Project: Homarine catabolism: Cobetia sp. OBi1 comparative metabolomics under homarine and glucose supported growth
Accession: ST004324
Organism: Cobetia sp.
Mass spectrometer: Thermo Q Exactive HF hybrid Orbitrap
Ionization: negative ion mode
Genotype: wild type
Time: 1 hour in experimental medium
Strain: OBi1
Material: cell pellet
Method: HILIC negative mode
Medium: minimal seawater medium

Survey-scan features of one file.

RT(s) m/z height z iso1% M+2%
1247 139.975 3.7e4 - - -
1247 218.068 3.5e4 - - -
1247 137.071 3.5e4 - - -
1247 118.004 3.4e4 - - -
1247 154.025 3.3e4 - - -
1247 144.020 3.1e4 - - -
1248 156.041 5.3e4 - - -
1248 229.084 3.2e4 - - -
1248 157.086 3.1e4 - - -
1249 212.016 4.2e4 - - -
1249 312.902 3.9e4 - - -
1249 124.059 3.4e4 - - -
1251 74.993 2.0e5 - - -
1251 61.036 5.1e4 - - -
1251 61.009 4.2e4 - - -
1254 310.878 4.2e4 - - -
1255 217.073 4.1e4 - - -
1255 215.094 3.2e4 - - -
1258 99.925 4.0e4 - - -
1259 96.976 2.7e5 - - -
1260 156.996 3.6e4 - - -
1260 143.071 3.4e4 - - -
1260 158.934 3.0e4 - - -
1262 61.001 1.6e5 - - -
1264 125.899 6.3e4 - - -
1265 93.020 5.1e4 - - -
1265 84.044 3.1e4 - - -
1266 117.019 5.8e4 - - -
1266 212.018 3.9e4 - - -
1266 118.004 3.7e4 - - -
1266 124.014 3.3e4 - - -
1266 246.100 3.1e4 - - -
1266 206.068 2.9e4 - - -
1267 96.976 2.6e5 - - -
1267 61.036 6.6e4 - - -
1268 234.886 3.0e4 - - -
1269 185.046 4.0e4 - - -
1269 249.970 3.8e4 - - -
1269 92.013 3.6e4 - - -
1269 114.055 3.0e4 - - -
1270 100.998 4.1e4 - - -
1271 95.975 3.1e4 - - -
1272 286.923 3.3e4 - - -
1273 157.909 3.6e4 - - -
1274 160.909 5.1e4 - - -
1276 96.976 2.7e5 - - -
1277 147.030 5.3e4 - - -
1277 184.937 3.8e4 - - -
1277 129.018 3.1e4 - - -
1278 158.908 4.4e4 - - -
1280 156.041 4.2e4 - - -
1281 254.919 4.1e4 - - -
1281 61.007 4.1e4 - - -
1282 99.925 2.9e4 - - -
1284 172.071 3.1e4 - - -
1285 61.998 8.0e4 - - -
1285 119.048 3.1e4 - - -
1286 61.000 2.9e5 - - -
1286 211.074 3.5e4 - - -
1286 117.055 3.0e4 - - -
1287 94.004 1.5e5 - - -
1287 138.030 1.2e5 - - -
1287 107.037 7.0e4 - - -
1287 220.084 4.1e4 - - -
1287 192.077 3.6e4 - - -
1287 194.057 3.6e4 - - -
1287 158.054 3.0e4 - - -
1287 118.004 3.0e4 - - -
1287 69.016 3.0e4 - - -
1287 121.003 3.0e4 - - -
1287 125.054 2.9e4 - - -
1290 61.005 4.4e4 - - -
1290 83.032 3.4e4 - - -
1297 96.976 2.6e5 - - -
1301 93.020 4.4e4 - - -
1304 135.038 3.6e4 - - -
1304 217.084 3.5e4 - - -
1306 219.088 4.3e4 - - -
1306 123.067 3.2e4 - - -
1307 93.019 4.0e4 - - -
1307 158.943 3.2e4 - - -
1308 107.037 6.5e4 - - -
1308 108.044 4.7e4 - - -
1310 61.010 4.7e4 - - -
1310 259.095 3.0e4 - - -
1315 84.019 2.3e5 - - -
1315 192.077 4.5e4 - - -
1315 151.070 3.6e4 - - -
1315 182.047 3.6e4 - - -
1315 164.057 3.5e4 - - -
1315 229.073 3.3e4 - - -
1317 91.021 2.4e5 - - -
1317 119.024 1.9e5 - - -
1317 138.030 1.7e5 - - -
